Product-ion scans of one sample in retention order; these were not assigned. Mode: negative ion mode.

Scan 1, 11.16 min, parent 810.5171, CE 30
MZ | 277.2176 | 278.1483 | 278.2204 | 279.2332 | 280.2358 | 281.2357 | 281.2484 | 282.2514 | 284.2681 | 306.7249 | 406.9678 | 434.2961 | 704.9420 | 742.5308
Rel. Int. | 37 | 9 | 34 | 100 | 82 | 16 | 39 | 61 | 12 | 9 | 9 | 10 | 10 | 21

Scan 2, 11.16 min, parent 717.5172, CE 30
MZ | 140.0116 | 148.8149 | 148.8235 | 148.8335 | 148.8432 | 148.8515 | 255.2332 | 256.2363 | 257.2390 | 258.2423 | 279.2325 | 280.2360 | 281.2390 | 282.2421
Rel. Int. | 11 | 11 | 13 | 23 | 13 | 8 | 33 | 39 | 23 | 6 | 69 | 100 | 80 | 28

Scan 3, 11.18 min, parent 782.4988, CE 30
MZ | 255.2327 | 279.2326 | 452.2772 | 714.5082
Rel. Int. | 30 | 100 | 5 | 8

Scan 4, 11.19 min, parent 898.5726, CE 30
MZ | 86.0755 | 112.9854 | 113.9884 | 114.9893 | 197.0486 | 211.1297 | 279.2330 | 281.2489 | 484.5071 | 555.8042
Rel. Int. | 3 | 100 | 10 | 5 | 3 | 3 | 5 | 5 | 3 | 3

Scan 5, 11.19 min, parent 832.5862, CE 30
MZ | 148.8071 | 148.8175 | 148.8277 | 148.8382 | 148.8592 | 279.2328 | 280.2362 | 281.2380 | 281.2490 | 282.2534 | 283.2551 | 284.2578 | 285.2610 | 772.5646
Rel. Int. | 7 | 9 | 20 | 17 | 9 | 72 | 100 | 41 | 41 | 90 | 67 | 32 | 9 | 29

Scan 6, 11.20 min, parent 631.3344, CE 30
MZ | 159.0845
Rel. Int. | 100

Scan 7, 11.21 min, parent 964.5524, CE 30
MZ | 75.0315 | 112.9853 | 136.1826 | 281.2484 | 355.6894 | 407.0853 | 437.8552 | 545.4451 | 611.0436 | 780.2629 | 894.8247 | 961.5006
Rel. Int. | 3 | 100 | 3 | 4 | 3 | 5 | 4 | 4 | 4 | 3 | 4 | 4

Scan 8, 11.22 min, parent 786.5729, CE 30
MZ | 78.9588 | 89.0241 | 119.0347 | 152.9955 | 279.2327 | 281.2486 | 283.2639 | 415.2243 | 417.2418 | 419.2563 | 435.2519 | 437.2667 | 560.5061 | 699.4963
Rel. Int. | 8 | 2 | 3 | 35 | 39 | 13 | 100 | 7 | 5 | 35 | 3 | 17 | 4 | 15

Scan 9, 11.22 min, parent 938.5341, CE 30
MZ | 78.8959 | 104.8726 | 112.9853 | 172.1686 | 220.2344 | 231.8368 | 265.8606 | 368.9698 | 471.3793 | 474.7587 | 627.7012 | 870.3059 | 870.4069
Rel. Int. | 5 | 4 | 100 | 5 | 5 | 4 | 4 | 5 | 4 | 5 | 6 | 5 | 5

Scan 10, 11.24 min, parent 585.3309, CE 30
MZ | 159.0844
Rel. Int. | 100

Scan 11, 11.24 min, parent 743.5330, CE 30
MZ | 140.0112 | 196.0369 | 255.2323 | 277.2171 | 278.2202 | 279.2346 | 280.2365 | 281.2390 | 282.2529 | 283.2518 | 284.2693 | 285.2699 | 424.6591 | 743.5334
Rel. Int. | 7 | 4 | 12 | 38 | 44 | 67 | 100 | 48 | 45 | 27 | 18 | 11 | 4 | 10

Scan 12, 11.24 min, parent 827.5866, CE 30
MZ | 168.0425 | 277.2172 | 278.2205 | 279.2327 | 280.2360 | 281.2489 | 282.2516 | 505.3130 | 767.5418
Rel. Int. | 2 | 4 | 2 | 100 | 65 | 4 | 2 | 4 | 8

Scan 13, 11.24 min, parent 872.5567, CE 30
MZ | 89.0243 | 90.9247 | 95.9554 | 112.9853 | 113.9890 | 114.9898 | 178.9164 | 253.7555 | 279.2330 | 280.2367 | 281.2483 | 377.3180 | 415.2487 | 782.0935
Rel. Int. | 8 | 4 | 4 | 100 | 9 | 6 | 4 | 4 | 12 | 6 | 6 | 4 | 4 | 5

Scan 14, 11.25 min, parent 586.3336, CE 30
MZ | 159.0844 | 160.0876
Rel. Int. | 100 | 13

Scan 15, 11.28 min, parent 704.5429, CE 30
MZ | 78.9589 | 96.9906 | 104.9810 | 118.0620 | 140.0116 | 141.0150 | 157.0966 | 216.9105 | 312.7632 | 390.0079 | 406.8675 | 473.8174 | 478.2705 | 704.5425
Rel. Int. | 18 | 3 | 3 | 3 | 73 | 4 | 3 | 3 | 3 | 3 | 3 | 3 | 3 | 100

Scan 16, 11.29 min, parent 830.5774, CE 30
MZ | 168.0429 | 224.0691 | 279.2329 | 280.2362 | 281.2477 | 282.2516 | 283.2545 | 505.3127 | 506.3172 | 507.3288 | 508.3302 | 770.5609
Rel. Int. | 5 | 4 | 100 | 99 | 81 | 98 | 35 | 4 | 4 | 4 | 3 | 22

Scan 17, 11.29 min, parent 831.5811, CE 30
MZ | 168.0427 | 224.0689 | 279.2327 | 280.2361 | 281.2377 | 281.2482 | 282.2525 | 283.2547 | 284.2575 | 505.3125 | 506.3175 | 507.3263 | 508.3304 | 771.5634
Rel. Int. | 5 | 3 | 83 | 100 | 24 | 60 | 98 | 57 | 17 | 3 | 3 | 4 | 4 | 25

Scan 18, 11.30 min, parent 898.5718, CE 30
MZ | 112.9853 | 113.9884 | 114.9895 | 146.9926 | 160.0570 | 254.0264 | 282.2499 | 282.2716 | 294.1611 | 297.2914 | 343.6663 | 438.5061 | 750.3798
Rel. Int. | 100 | 8 | 6 | 2 | 3 | 3 | 3 | 2 | 3 | 3 | 2 | 2 | 3

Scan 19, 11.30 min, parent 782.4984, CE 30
MZ | 140.0110 | 255.2326 | 279.2326 | 452.2783 | 714.5070
Rel. Int. | 3 | 30 | 100 | 3 | 7

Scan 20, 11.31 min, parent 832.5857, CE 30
MZ | 168.0430 | 279.2326 | 280.2363 | 281.2377 | 281.2488 | 282.2531 | 283.2551 | 284.2574 | 285.2609 | 508.3268 | 523.2775 | 772.5674 | 801.9627 | 827.4863
Rel. Int. | 6 | 50 | 100 | 35 | 43 | 81 | 66 | 25 | 7 | 7 | 6 | 25 | 6 | 6

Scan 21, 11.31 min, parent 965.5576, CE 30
MZ | 112.9854 | 137.1455 | 148.8091 | 148.8180 | 148.8279 | 148.8385 | 148.8487 | 148.8581 | 194.7688 | 231.9330 | 297.1870 | 334.9139 | 412.7847 | 855.2106
Rel. Int. | 100 | 4 | 5 | 8 | 16 | 16 | 9 | 6 | 4 | 4 | 4 | 4 | 4 | 5

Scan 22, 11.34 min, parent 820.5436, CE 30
MZ | 132.0490 | 279.2326 | 280.2360 | 281.2487 | 282.2520 | 283.2545 | 372.9319 | 415.8096 | 475.7279 | 488.3133 | 643.6387 | 767.8141 | 768.5555 | 770.5578
Rel. Int. | 3 | 100 | 19 | 97 | 19 | 6 | 3 | 3 | 3 | 3 | 3 | 4 | 9 | 4

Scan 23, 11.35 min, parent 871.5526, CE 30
MZ | 112.9853 | 113.9885 | 279.2324 | 280.2360
Rel. Int. | 100 | 4 | 3 | 2

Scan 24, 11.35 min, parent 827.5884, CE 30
MZ | 168.0429 | 224.0691 | 277.2170 | 279.2326 | 280.2360 | 281.2484 | 282.2520 | 505.3133 | 767.5415
Rel. Int. | 2 | 2 | 3 | 100 | 64 | 4 | 2 | 3 | 6

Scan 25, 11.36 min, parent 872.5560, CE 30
MZ | 89.0239 | 112.9853 | 113.9884 | 114.9894 | 135.1181 | 189.0731 | 212.1197 | 265.7260 | 279.2319 | 684.4418
Rel. Int. | 6 | 100 | 9 | 6 | 5 | 5 | 5 | 5 | 10 | 6

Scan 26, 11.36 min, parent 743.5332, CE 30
MZ | 104.0670 | 140.0118 | 277.2177 | 278.2200 | 279.2337 | 280.2363 | 281.2395 | 281.2513 | 282.2533 | 283.2557 | 284.2561 | 594.2286 | 675.5450 | 717.4539
Rel. Int. | 7 | 9 | 17 | 33 | 72 | 100 | 35 | 19 | 50 | 21 | 7 | 6 | 8 | 5

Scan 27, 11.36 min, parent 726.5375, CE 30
MZ | 140.0115 | 269.2490 | 277.2167 | 279.2327 | 280.2360 | 281.2386 | 463.3017 | 464.3100 | 726.5386
Rel. Int. | 2 | 2 | 6 | 100 | 66 | 25 | 8 | 8 | 4

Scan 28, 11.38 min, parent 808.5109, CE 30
MZ | 140.0113 | 196.0381 | 277.2171 | 279.2326 | 281.2484 | 283.2639 | 478.2930 | 740.5235
Rel. Int. | 3 | 2 | 35 | 100 | 56 | 12 | 5 | 11

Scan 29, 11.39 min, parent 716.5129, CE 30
MZ | 140.0116 | 255.2327 | 279.2329 | 280.2363 | 281.2484 | 452.2779 | 716.5228
Rel. Int. | 3 | 44 | 4 | 4 | 100 | 3 | 3

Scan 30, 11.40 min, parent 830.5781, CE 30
MZ | 168.0430 | 224.0691 | 277.2175 | 278.2206 | 279.2328 | 280.2361 | 281.2500 | 282.2517 | 283.2542 | 505.3123 | 506.3158 | 507.3279 | 508.3301 | 770.5607
Rel. Int. | 7 | 4 | 6 | 4 | 100 | 98 | 86 | 94 | 33 | 3 | 4 | 4 | 4 | 22

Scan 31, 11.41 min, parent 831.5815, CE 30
MZ | 224.0688 | 277.2168 | 278.2205 | 279.2330 | 280.2361 | 281.2381 | 281.2483 | 282.2526 | 283.2545 | 284.2560 | 505.3138 | 507.3219 | 508.3314 | 771.5626
Rel. Int. | 3 | 7 | 4 | 70 | 100 | 24 | 52 | 86 | 52 | 12 | 3 | 4 | 4 | 17

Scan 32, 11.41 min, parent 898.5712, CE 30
MZ | 112.9853 | 113.9883 | 114.9892 | 137.0518 | 276.3133 | 279.2326 | 442.8878 | 533.4733 | 634.3525 | 814.2867
Rel. Int. | 100 | 6 | 4 | 3 | 3 | 6 | 3 | 4 | 3 | 3

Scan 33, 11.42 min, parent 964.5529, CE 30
MZ | 112.9853 | 151.8630 | 180.9727 | 276.2305 | 279.2334 | 422.8654 | 621.5479 | 748.6710
Rel. Int. | 100 | 2 | 3 | 2 | 2 | 2 | 2 | 3

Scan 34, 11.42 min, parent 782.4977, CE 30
MZ | 255.2326 | 279.2325 | 452.2778 | 714.5060
Rel. Int. | 27 | 100 | 3 | 7

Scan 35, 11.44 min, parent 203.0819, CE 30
MZ | 76.6786 | 96.2153 | 113.1683 | 120.0475 | 161.9254 | 173.4838 | 173.4932 | 201.5655
Rel. Int. | 16 | 16 | 17 | 16 | 16 | 100 | 63 | 16

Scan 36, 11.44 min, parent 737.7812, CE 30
MZ | 84.8892 | 148.1280 | 186.8948 | 229.0103 | 238.0113 | 248.9029 | 256.8783 | 277.2154 | 325.9147 | 405.6900 | 405.7622 | 687.5438
Rel. Int. | 27 | 29 | 30 | 28 | 32 | 28 | 26 | 26 | 31 | 39 | 39 | 100

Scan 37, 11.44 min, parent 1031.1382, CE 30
MZ | 78.8806 | 117.9364 | 203.9073 | 252.1250 | 261.9599 | 271.1574 | 337.1920 | 407.4875 | 533.1298 | 539.1197 | 571.1161 | 730.4063 | 798.9846 | 810.1320
Rel. Int. | 70 | 76 | 84 | 72 | 82 | 77 | 100 | 94 | 79 | 72 | 82 | 81 | 72 | 74

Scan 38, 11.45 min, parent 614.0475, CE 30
MZ | 75.1575 | 87.3328 | 173.4826 | 173.4900 | 254.7043 | 519.4953 | 567.5178
Rel. Int. | 6 | 5 | 6 | 17 | 5 | 10 | 100

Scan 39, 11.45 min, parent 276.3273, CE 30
MZ | 100.8485 | 117.8836 | 173.4851 | 173.4943 | 188.9522 | 242.3554 | 256.2673
Rel. Int. | 11 | 11 | 100 | 30 | 11 | 14 | 14

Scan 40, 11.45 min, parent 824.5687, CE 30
MZ | 95.0975 | 107.0868 | 134.9516 | 150.0472 | 277.2170 | 279.2331 | 389.7350 | 413.0431 | 573.2697 | 599.5913 | 688.5468 | 722.9396
Rel. Int. | 30 | 28 | 27 | 26 | 100 | 81 | 34 | 39 | 29 | 34 | 71 | 34

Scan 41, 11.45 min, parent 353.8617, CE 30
MZ | 92.0918 | 101.0805 | 202.0914 | 217.9388 | 232.8977 | 244.8600 | 280.9422
Rel. Int. | 87 | 91 | 93 | 98 | 93 | 100 | 77

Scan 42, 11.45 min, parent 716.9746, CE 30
MZ | 140.0116 | 255.2329 | 281.2484 | 452.2780
Rel. Int. | 2 | 36 | 100 | 3

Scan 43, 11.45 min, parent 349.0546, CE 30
MZ | 80.1172 | 89.6591 | 96.1703 | 105.6212 | 137.2613 | 173.4827 | 173.4918
Rel. Int. | 31 | 45 | 40 | 41 | 32 | 72 | 100

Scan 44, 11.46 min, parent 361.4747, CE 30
MZ | 118.0680 | 148.8192 | 148.8313 | 236.1040 | 249.0582 | 316.6723
Rel. Int. | 18 | 43 | 100 | 27 | 21 | 20

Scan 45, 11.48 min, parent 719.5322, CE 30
MZ | 140.0114 | 148.8124 | 148.8227 | 148.8336 | 148.8446 | 255.2328 | 256.2362 | 257.2388 | 258.2410 | 281.2484 | 282.2517 | 283.2546 | 284.2580 | 719.5361
Rel. Int. | 7 | 4 | 7 | 11 | 5 | 27 | 34 | 16 | 6 | 68 | 100 | 70 | 18 | 4

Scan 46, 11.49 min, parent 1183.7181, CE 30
MZ | 78.9588 | 152.9955 | 171.0064 | 223.2383 | 277.2171 | 279.2327 | 279.9980 | 413.2109 | 415.2268 | 431.2225 | 433.2350 | 469.1646 | 610.2410 | 722.6749
Rel. Int. | 13 | 100 | 5 | 3 | 21 | 58 | 3 | 7 | 15 | 12 | 18 | 3 | 3 | 3

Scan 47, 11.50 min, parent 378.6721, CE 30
MZ | 76.3948 | 110.6203 | 125.8230 | 129.3057 | 129.6490 | 145.3514 | 173.4828 | 173.4919 | 194.6117 | 245.4585
Rel. Int. | 33 | 28 | 31 | 36 | 28 | 30 | 68 | 100 | 36 | 32

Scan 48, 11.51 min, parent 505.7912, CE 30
MZ | 98.0762 | 135.1164 | 141.9814 | 215.1632 | 253.7514 | 349.9259 | 371.2628 | 391.6754 | 488.4738
Rel. Int. | 94 | 75 | 73 | 79 | 91 | 88 | 89 | 77 | 100

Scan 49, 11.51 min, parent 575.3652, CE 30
MZ | 95.9650 | 171.8699 | 221.1530 | 304.7112 | 406.2193 | 406.2512 | 472.8955
Rel. Int. | 76 | 84 | 83 | 82 | 82 | 100 | 100

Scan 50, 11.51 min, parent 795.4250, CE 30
MZ | 109.0784 | 277.2162 | 278.2201 | 279.2329 | 280.2362 | 403.2530 | 406.2955 | 430.8607 | 465.3172 | 727.5455 | 767.9066
Rel. Int. | 10 | 15 | 23 | 100 | 62 | 13 | 12 | 11 | 15 | 13 | 13

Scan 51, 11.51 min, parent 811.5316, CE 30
MZ | 140.0113 | 279.2327 | 280.2366 | 281.2483 | 282.2516 | 478.2933 | 479.2973 | 743.5415
Rel. Int. | 3 | 7 | 4 | 100 | 74 | 3 | 3 | 12

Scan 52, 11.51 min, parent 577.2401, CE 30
MZ | 78.9275 | 83.9712 | 98.0085 | 105.0907 | 195.9515 | 248.7210 | 283.2638 | 293.2121 | 311.2233 | 452.7188 | 454.0110
Rel. Int. | 15 | 14 | 15 | 17 | 15 | 16 | 100 | 24 | 35 | 15 | 16

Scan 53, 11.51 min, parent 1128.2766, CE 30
MZ | 100.1168 | 307.1876 | 312.0979 | 377.3898 | 405.0225 | 406.8586 | 686.9893 | 696.4034 | 751.8212 | 905.8664
Rel. Int. | 83 | 92 | 80 | 88 | 77 | 90 | 98 | 95 | 100 | 86

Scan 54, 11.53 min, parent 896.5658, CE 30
MZ | 112.9853 | 279.2325 | 281.2490
Rel. Int. | 100 | 5 | 5

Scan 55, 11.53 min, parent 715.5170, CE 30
MZ | 140.0115 | 196.0375 | 255.2325 | 256.2359 | 279.2326 | 280.2360 | 452.2782 | 453.2817 | 715.5154
Rel. Int. | 5 | 3 | 34 | 26 | 100 | 79 | 3 | 2 | 4

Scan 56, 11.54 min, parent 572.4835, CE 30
MZ | 106.0019 | 137.1449 | 190.9560 | 250.1101
Rel. Int. | 90 | 98 | 95 | 100

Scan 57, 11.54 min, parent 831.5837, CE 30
MZ | 102.9563 | 224.0688 | 277.2169 | 278.2203 | 279.2336 | 280.2362 | 281.2379 | 281.2484 | 282.2527 | 283.2535 | 284.2553 | 285.2700 | 509.3341 | 771.5641
Rel. Int. | 7 | 6 | 25 | 34 | 80 | 100 | 36 | 43 | 87 | 55 | 9 | 8 | 6 | 27

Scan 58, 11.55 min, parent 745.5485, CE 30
MZ | 140.0115 | 196.0377 | 279.2327 | 280.2361 | 281.2388 | 281.2498 | 282.2536 | 283.2547 | 284.2691 | 285.2701 | 286.2726 | 482.3156 | 685.5264 | 745.5508
Rel. Int. | 7 | 4 | 62 | 100 | 47 | 19 | 50 | 29 | 29 | 21 | 7 | 4 | 7 | 6

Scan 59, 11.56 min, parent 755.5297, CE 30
MZ | 78.9584 | 140.0115 | 277.2166 | 278.2205 | 279.2325 | 280.2359 | 297.2791 | 687.5438 | 687.6126
Rel. Int. | 4 | 16 | 11 | 7 | 7 | 5 | 4 | 100 | 2

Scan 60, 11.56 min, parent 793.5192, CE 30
MZ | 78.9586 | 168.0427 | 169.0459 | 255.2330 | 277.2170 | 278.2203 | 279.2331 | 280.2366 | 406.3834 | 464.3144 | 465.3171 | 725.5306 | 732.5760 | 733.5783
Rel. Int. | 8 | 35 | 6 | 7 | 73 | 54 | 28 | 22 | 4 | 4 | 7 | 15 | 6 | 100

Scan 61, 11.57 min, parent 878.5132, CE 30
MZ | 112.9852 | 140.0114 | 279.2325 | 281.2483 | 283.2638 | 478.2924 | 480.3088 | 742.5383
Rel. Int. | 3 | 3 | 100 | 38 | 31 | 2 | 7 | 34

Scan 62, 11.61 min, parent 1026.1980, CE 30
MZ | 85.8902 | 113.8623 | 245.0737 | 299.3413 | 346.7443 | 373.2184 | 800.5042 | 902.5068
Rel. Int. | 83 | 85 | 77 | 78 | 84 | 77 | 85 | 100

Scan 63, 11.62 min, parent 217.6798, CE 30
MZ | 76.6496 | 94.2244 | 109.2236 | 109.2454 | 110.5370 | 123.6252 | 128.3038 | 147.9287 | 152.2867 | 160.4754 | 173.4845 | 173.4937 | 199.7514
Rel. Int. | 16 | 14 | 16 | 15 | 17 | 18 | 15 | 14 | 13 | 16 | 100 | 25 | 15

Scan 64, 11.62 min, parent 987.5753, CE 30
MZ | 90.8682 | 101.8777 | 181.9940 | 184.8936 | 249.2406 | 285.7266 | 327.1826 | 427.8220 | 463.4339
Rel. Int. | 75 | 88 | 100 | 98 | 97 | 86 | 89 | 98 | 95

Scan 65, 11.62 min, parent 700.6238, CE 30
MZ | 78.9586 | 112.0488 | 124.8551 | 140.0114 | 152.9952 | 279.2328 | 280.2359 | 281.2478 | 282.2518 | 283.2631 | 284.2678 | 384.3695 | 429.1020 | 436.5258
Rel. Int. | 13 | 10 | 10 | 18 | 18 | 100 | 11 | 18 | 21 | 14 | 12 | 9 | 10 | 10

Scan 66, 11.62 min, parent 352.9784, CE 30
MZ | 80.9559 | 92.0958 | 156.0053 | 323.6707
Rel. Int. | 76 | 90 | 90 | 100

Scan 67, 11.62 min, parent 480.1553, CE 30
MZ | 95.6954 | 103.9524 | 104.5700 | 147.4881 | 150.6467 | 173.4910 | 223.7324
Rel. Int. | 32 | 24 | 28 | 25 | 24 | 100 | 31

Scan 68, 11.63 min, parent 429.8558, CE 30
MZ | 83.2375 | 89.2367 | 111.5490 | 126.3533 | 126.7369 | 149.0544 | 173.4893 | 200.2953 | 265.2654 | 406.9518
Rel. Int. | 14 | 18 | 15 | 17 | 15 | 15 | 100 | 14 | 16 | 17

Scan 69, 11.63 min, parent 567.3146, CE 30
MZ | 214.1172 | 221.2680 | 253.2081 | 330.3304 | 483.1958 | 493.7449 | 536.9193
Rel. Int. | 72 | 72 | 100 | 84 | 100 | 92 | 88

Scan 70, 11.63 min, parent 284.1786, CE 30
MZ | 75.9169 | 106.8234 | 107.4864 | 110.1935 | 111.2455 | 173.4900 | 177.3749 | 219.3768 | 234.4741
Rel. Int. | 11 | 14 | 12 | 12 | 12 | 100 | 13 | 11 | 13

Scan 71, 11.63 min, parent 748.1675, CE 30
MZ | 78.9588 | 122.8296 | 157.9066 | 168.0429 | 208.8089 | 264.3178 | 287.6837 | 301.2176 | 406.7219 | 406.7508 | 449.8627 | 687.5445 | 688.5479 | 732.1822
Rel. Int. | 12 | 6 | 6 | 31 | 6 | 6 | 6 | 6 | 6 | 7 | 5 | 100 | 25 | 6

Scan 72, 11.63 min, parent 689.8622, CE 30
MZ | 78.9588 | 95.0035 | 140.0115 | 141.0144 | 142.0153 | 148.8116 | 148.8196 | 148.8277 | 148.8368 | 148.8451 | 148.8528 | 257.1055 | 334.9293 | 343.7380
Rel. Int. | 23 | 2 | 100 | 8 | 5 | 3 | 6 | 8 | 8 | 5 | 3 | 2 | 2 | 2

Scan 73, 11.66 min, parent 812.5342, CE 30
MZ | 140.0113 | 196.0373 | 279.2327 | 280.2361 | 281.2387 | 281.2497 | 282.2515 | 283.2654 | 284.2672 | 285.2701 | 480.3072 | 481.3116 | 482.3151 | 744.5455
Rel. Int. | 5 | 4 | 100 | 84 | 24 | 10 | 23 | 26 | 27 | 11 | 3 | 4 | 3 | 20

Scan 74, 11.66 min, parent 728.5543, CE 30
MZ | 140.0112 | 267.2325 | 269.2485 | 277.2170 | 278.2205 | 279.2351 | 280.2359 | 449.3233 | 450.3257 | 466.2927 | 466.3274 | 467.3323 | 468.3359 | 728.5517
Rel. Int. | 3 | 2 | 29 | 81 | 100 | 74 | 9 | 4 | 3 | 3 | 3 | 9 | 8 | 8

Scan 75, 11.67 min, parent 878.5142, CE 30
MZ | 112.9852 | 279.2326 | 281.2483 | 283.2641 | 480.3096 | 742.5383
Rel. Int. | 2 | 100 | 22 | 27 | 6 | 30

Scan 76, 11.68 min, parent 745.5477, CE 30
MZ | 140.0116 | 196.0375 | 279.2327 | 280.2361 | 281.2379 | 282.2405 | 282.2526 | 283.2537 | 283.2640 | 284.2681 | 285.2703 | 286.2732 | 482.3158 | 745.5468
Rel. Int. | 6 | 3 | 65 | 100 | 62 | 11 | 14 | 8 | 15 | 32 | 19 | 7 | 3 | 6

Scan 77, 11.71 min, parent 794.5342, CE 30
MZ | 78.9586 | 168.0428 | 255.2328 | 277.2170 | 279.2329 | 448.3208 | 466.3297 | 726.5435 | 734.5891
Rel. Int. | 3 | 13 | 3 | 100 | 15 | 4 | 10 | 13 | 35

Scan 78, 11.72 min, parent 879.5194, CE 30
MZ | 112.9851 | 279.2326 | 280.2361 | 281.2479 | 282.2519 | 283.2639 | 284.2676 | 428.4457 | 480.3112 | 481.3130 | 488.5754 | 633.5322 | 698.0171 | 743.5416
Rel. Int. | 6 | 100 | 72 | 21 | 16 | 28 | 22 | 3 | 5 | 4 | 3 | 3 | 3 | 51

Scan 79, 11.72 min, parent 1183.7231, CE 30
MZ | 78.9587 | 152.9955 | 171.0056 | 236.0245 | 277.2172 | 279.2328 | 332.2405 | 415.2242 | 431.2188 | 433.2354 | 466.8436 | 505.2739 | 558.0669 | 815.2278
Rel. Int. | 9 | 100 | 5 | 7 | 24 | 59 | 6 | 13 | 11 | 20 | 5 | 5 | 5 | 5

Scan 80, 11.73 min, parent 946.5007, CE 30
MZ | 106.9247 | 112.9856 | 119.1305 | 142.9823 | 186.1723 | 279.2326 | 281.2485 | 283.2637 | 288.9475 | 294.9764 | 480.3097 | 537.4046 | 742.5378 | 756.4542
Rel. Int. | 5 | 10 | 6 | 6 | 5 | 100 | 18 | 36 | 5 | 6 | 6 | 6 | 38 | 6

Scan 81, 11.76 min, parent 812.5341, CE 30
MZ | 140.0113 | 248.0784 | 277.2168 | 279.2328 | 280.2361 | 281.2365 | 282.2520 | 283.2649 | 284.2679 | 285.2700 | 482.3161 | 744.5453 | 762.4641 | 780.9980
Rel. Int. | 4 | 3 | 3 | 100 | 78 | 23 | 13 | 22 | 26 | 11 | 3 | 14 | 3 | 3

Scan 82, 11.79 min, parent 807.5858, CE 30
MZ | 148.8250 | 148.8325 | 148.8397 | 148.8467 | 168.0428 | 255.2327 | 256.2361 | 257.2391 | 258.2415 | 281.2483 | 282.2517 | 283.2548 | 284.2574 | 747.5883
Rel. Int. | 5 | 10 | 4 | 5 | 16 | 52 | 69 | 34 | 7 | 76 | 100 | 55 | 18 | 31

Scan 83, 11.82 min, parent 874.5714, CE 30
MZ | 112.9853 | 113.9889 | 114.9893 | 148.8087 | 148.8185 | 148.8283 | 148.8390 | 148.8483 | 148.8584 | 279.2325 | 281.2481 | 341.6764 | 397.2885 | 865.3575
Rel. Int. | 100 | 7 | 10 | 5 | 9 | 15 | 14 | 7 | 5 | 6 | 7 | 4 | 4 | 4

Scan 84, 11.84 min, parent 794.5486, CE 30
MZ | 78.9585 | 168.0428 | 169.0463 | 255.2326 | 277.2171 | 279.2331 | 281.2483 | 462.2993 | 466.3297 | 480.3101 | 506.3264 | 726.5441 | 734.5885 | 744.5533
Rel. Int. | 2 | 14 | 2 | 56 | 49 | 15 | 100 | 2 | 3 | 4 | 2 | 4 | 32 | 10

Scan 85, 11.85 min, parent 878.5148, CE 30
MZ | 92.0525 | 160.9652 | 196.0394 | 279.2327 | 281.2477 | 283.2639 | 310.1107 | 314.9257 | 349.6752 | 407.1034 | 672.5418 | 742.5369 | 757.9864
Rel. Int. | 4 | 4 | 4 | 100 | 35 | 31 | 4 | 4 | 4 | 4 | 5 | 36 | 4

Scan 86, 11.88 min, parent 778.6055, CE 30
MZ | 78.9588 | 168.0428 | 169.0464 | 170.0477 | 227.2015 | 255.2326 | 480.3090 | 716.5776 | 717.5816 | 718.5867
Rel. Int. | 4 | 11 | 3 | 2 | 6 | 100 | 4 | 8 | 11 | 73

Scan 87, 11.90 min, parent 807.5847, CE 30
MZ | 78.9586 | 168.0429 | 169.0463 | 255.2329 | 256.2360 | 257.2392 | 258.2416 | 281.2484 | 282.2517 | 283.2546 | 284.2576 | 746.5841 | 747.5941 | 757.5870
Rel. Int. | 6 | 22 | 4 | 52 | 58 | 30 | 8 | 75 | 100 | 54 | 16 | 4 | 42 | 8

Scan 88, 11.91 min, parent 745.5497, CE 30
MZ | 140.0113 | 255.2321 | 279.2325 | 280.2360 | 281.2357 | 281.2521 | 282.2544 | 283.2631 | 284.2684 | 285.2702 | 286.2739 | 457.7890 | 618.2208 | 655.9909
Rel. Int. | 11 | 11 | 60 | 100 | 41 | 7 | 29 | 17 | 28 | 15 | 11 | 6 | 6 | 6

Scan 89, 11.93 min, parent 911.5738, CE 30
MZ | 96.0061 | 112.9853 | 168.0427 | 212.1208 | 232.0531 | 498.4739 | 532.0737 | 613.1187 | 623.3566 | 665.6550 | 715.5752 | 895.7441
Rel. Int. | 5 | 100 | 4 | 4 | 4 | 4 | 4 | 4 | 4 | 4 | 23 | 4

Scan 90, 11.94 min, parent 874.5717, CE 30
MZ | 112.9853 | 113.9883 | 148.8102 | 148.8197 | 148.8304 | 148.8414 | 148.8516 | 208.2128 | 210.7693 | 216.7462 | 517.7046
Rel. Int. | 100 | 8 | 8 | 13 | 24 | 12 | 12 | 5 | 6 | 6 | 6

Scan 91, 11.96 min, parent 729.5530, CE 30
MZ | 140.0115 | 279.2327 | 280.2360 | 281.2372 | 282.2410 | 282.2534 | 301.1658 | 302.1672 | 303.1611 | 448.3097 | 465.3174 | 466.3229 | 467.3273 | 729.5577
Rel. Int. | 6 | 81 | 100 | 50 | 14 | 6 | 18 | 5 | 5 | 4 | 6 | 7 | 5 | 11

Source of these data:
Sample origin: Helicoverpa armigera
Acquired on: Thermo Fusion Tribrid Orbitrap
Preparation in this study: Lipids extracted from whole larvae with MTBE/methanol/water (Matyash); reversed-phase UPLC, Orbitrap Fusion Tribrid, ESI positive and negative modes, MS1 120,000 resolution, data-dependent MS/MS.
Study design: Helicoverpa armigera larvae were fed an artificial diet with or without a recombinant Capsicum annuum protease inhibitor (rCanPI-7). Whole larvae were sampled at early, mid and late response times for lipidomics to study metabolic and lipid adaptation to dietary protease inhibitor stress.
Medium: artificial diet
Material: whole larvae
Treatment: artificial diet (control)
Time: early response (0.5-6 h)
Method: negative mode
Project: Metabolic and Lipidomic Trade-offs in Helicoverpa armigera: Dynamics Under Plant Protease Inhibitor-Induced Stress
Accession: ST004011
